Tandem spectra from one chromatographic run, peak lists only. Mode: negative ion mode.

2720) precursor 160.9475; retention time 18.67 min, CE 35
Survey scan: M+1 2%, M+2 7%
60.9915  100
72.9681  63
116.9578  15
120.9705  2

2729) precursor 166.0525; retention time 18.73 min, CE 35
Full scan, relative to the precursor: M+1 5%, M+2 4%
56.9943  3
59.9836  1
60.9915  10
68.9941  18
79.9556  34
80.9634  3
96.9864  1
114.9632  1
122.0305  1
122.9658  34
140.9763  17
166.0525  100

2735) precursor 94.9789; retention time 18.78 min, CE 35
58.9704  1
76.9683  100
94.9789  86

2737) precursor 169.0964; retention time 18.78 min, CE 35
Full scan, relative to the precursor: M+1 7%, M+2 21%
125.0956  27
142.1216  17
169.0972  100

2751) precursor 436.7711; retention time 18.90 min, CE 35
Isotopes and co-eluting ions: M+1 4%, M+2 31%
72.9681  3
236.7686  1
236.8596  100
254.8703  3

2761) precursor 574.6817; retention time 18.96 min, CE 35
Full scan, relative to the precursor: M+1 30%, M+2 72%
60.9917  7
77.0428  3
116.9581  5
178.1387  4
217.8166  4
236.8598  100
236.8819  7
316.3112  4
362.2120  5
374.7723  16
382.6895  4
392.7836  5
483.0218  4

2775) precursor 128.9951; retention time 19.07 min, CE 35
58.9922  86
68.9941  76
85.0277  9
128.9950  100

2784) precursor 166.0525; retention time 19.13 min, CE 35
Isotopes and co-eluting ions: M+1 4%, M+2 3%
60.9914  2
68.9941  18
79.9557  34
80.9636  2
122.0312  1
122.9657  5
140.9763  3
147.0612  1
147.0722  1
166.0525  100

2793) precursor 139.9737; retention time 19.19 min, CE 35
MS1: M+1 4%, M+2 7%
52.0782  4
52.9200  4
56.9941  8
60.9915  52
67.8935  3
71.9981  4
72.9680  14
74.9921  4
78.9572  9
95.9839  100
129.9208  4

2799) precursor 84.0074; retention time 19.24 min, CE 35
51.8503  77
52.6412  77
55.2697  71
55.9859  73
56.4966  90
57.4787  76
66.2896  82
69.5418  78
73.5996  84
75.4695  82
77.8096  100

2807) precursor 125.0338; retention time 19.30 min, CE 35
54.2960  52
60.0594  51
63.1012  49
65.2587  54
84.6297  60
91.2443  100
123.1484  53

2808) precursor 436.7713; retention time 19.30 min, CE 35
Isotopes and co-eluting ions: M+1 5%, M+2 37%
60.9915  1
72.9681  4
236.8196  2
236.8597  100
254.8703  3

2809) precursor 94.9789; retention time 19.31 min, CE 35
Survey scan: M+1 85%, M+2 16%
58.9703  1
76.9683  100
94.9789  80

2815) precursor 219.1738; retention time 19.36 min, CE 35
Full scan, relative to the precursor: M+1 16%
60.9915  2
156.9111  1
219.1740  100

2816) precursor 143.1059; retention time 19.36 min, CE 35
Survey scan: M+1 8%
70.9197  2
78.9982  6
99.0435  3
99.9237  3
143.1059  100

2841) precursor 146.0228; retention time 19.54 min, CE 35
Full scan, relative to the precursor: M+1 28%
74.3125  100
85.7851  95
107.6767  97

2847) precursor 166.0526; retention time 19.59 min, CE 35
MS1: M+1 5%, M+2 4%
68.9941  15
79.9556  36
80.9634  3
122.0309  1
122.9657  1
140.9765  1
166.0525  100

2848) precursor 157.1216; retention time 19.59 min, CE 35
60.9914  3
74.9921  52
75.9928  8
90.9696  7
102.0549  3
113.0588  4
157.1216  100

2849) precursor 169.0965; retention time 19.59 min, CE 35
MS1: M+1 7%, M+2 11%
69.9791  5
71.0123  10
125.0954  17
142.1221  9
156.9408  7
169.0962  100

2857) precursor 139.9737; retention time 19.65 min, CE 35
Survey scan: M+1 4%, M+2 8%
60.9915  51
72.9681  16
74.9920  19
78.9573  22
95.9840  100

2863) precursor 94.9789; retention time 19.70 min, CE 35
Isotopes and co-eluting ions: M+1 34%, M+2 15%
58.9704  1
76.9483  1
76.9684  100
77.9680  1
94.9789  86

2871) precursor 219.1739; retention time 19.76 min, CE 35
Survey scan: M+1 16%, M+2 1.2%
60.9915  1
78.9573  1
219.1739  100

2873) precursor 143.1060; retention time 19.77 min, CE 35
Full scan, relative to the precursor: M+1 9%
67.9920  3
78.8922  3
78.9984  5
99.0434  6
99.9240  8
118.9694  2
143.1059  100

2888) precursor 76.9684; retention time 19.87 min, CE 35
56.4582  1
59.7536  2
59.9837  5
61.0812  2
63.1425  2
64.2950  2
65.5186  2
76.9683  100

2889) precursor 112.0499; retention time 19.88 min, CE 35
68.9941  50
91.6298  7
93.0161  6
112.0500  100

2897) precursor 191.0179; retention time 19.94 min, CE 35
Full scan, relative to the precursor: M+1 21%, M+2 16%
62.0670  15
73.9349  15
78.9574  100
85.0279  33
87.0070  55
111.0070  75
113.9471  16
129.0179  15
140.0799  16
152.9814  36
184.8986  16

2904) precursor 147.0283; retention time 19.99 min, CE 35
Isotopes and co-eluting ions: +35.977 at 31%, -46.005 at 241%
50.5521  39
52.6839  48
53.1290  43
56.2343  46
62.2397  59
66.2257  46
78.5997  48
103.2709  50
103.5953  52
116.3563  62
147.0281  100

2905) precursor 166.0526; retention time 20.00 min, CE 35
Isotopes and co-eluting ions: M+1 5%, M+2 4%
60.9915  1
68.9941  11
79.9556  35
80.9635  3
122.9659  2
140.9759  1
166.0525  100

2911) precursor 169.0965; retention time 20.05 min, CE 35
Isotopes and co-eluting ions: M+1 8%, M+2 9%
71.0123  9
76.8846  4
107.1004  4
118.0424  4
123.9206  4
125.0956  10
142.1218  8
151.9417  4
159.9235  4
169.0964  100

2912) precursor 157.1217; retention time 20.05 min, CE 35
60.9914  2
72.9433  2
74.9921  71
75.9929  13
78.9572  3
90.9696  70
95.8951  2
113.0586  7
128.9967  2
157.1217  100

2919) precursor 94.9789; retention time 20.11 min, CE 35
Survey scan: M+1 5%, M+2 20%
58.9703  1
76.9683  100
94.9790  80

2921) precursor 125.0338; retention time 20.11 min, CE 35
63.0726  73
69.0332  94
125.0338  100

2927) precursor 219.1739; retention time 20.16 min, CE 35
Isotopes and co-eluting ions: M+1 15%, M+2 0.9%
219.0818  1
219.1314  1
219.1739  100
219.2193  1
219.2542  1

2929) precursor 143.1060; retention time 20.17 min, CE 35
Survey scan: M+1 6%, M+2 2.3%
52.0635  2
56.9474  2
71.0486  3
76.9896  16
78.9984  7
83.0485  3
99.0432  4
99.9242  6
143.1058  100

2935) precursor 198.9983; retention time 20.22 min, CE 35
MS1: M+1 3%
57.0330  2
58.9923  20
60.9914  7
68.9941  26
78.9570  3
128.9950  100
146.9857  19
154.9578  12

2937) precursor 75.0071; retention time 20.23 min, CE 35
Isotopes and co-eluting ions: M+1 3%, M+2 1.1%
66.1904  2
72.9915  2
75.0071  100

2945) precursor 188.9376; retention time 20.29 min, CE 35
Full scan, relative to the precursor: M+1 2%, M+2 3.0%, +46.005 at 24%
56.9942  74
59.9836  14
61.9634  3
102.0018  4
114.9631  17
148.9601  23
162.9570  6
185.8423  4
188.9377  100

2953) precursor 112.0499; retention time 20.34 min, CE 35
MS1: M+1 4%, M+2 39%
58.9307  6
68.9941  59
95.9911  6
112.0499  100

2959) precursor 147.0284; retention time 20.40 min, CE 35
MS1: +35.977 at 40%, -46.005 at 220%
55.0377  44
71.9685  47
87.0069  61
147.0282  100

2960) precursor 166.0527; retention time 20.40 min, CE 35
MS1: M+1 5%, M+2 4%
56.9942  1
60.9914  2
68.9941  9
79.9556  35
80.9634  3
122.0314  1
122.9656  5
140.9764  3
166.0525  100

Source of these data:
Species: Mus musculus
Instrument: Thermo Q Exactive Orbitrap
Preparation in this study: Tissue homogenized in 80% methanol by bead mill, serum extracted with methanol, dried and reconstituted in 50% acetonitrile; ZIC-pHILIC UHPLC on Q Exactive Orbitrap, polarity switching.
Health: diabetic pregnancy (hyperglycemic)
Genotype: Akita diabetic dam
Material: fetal brain
Treatment: 13C-glucose infusion of dam for 3 hours
Time: embryonic day 18
Data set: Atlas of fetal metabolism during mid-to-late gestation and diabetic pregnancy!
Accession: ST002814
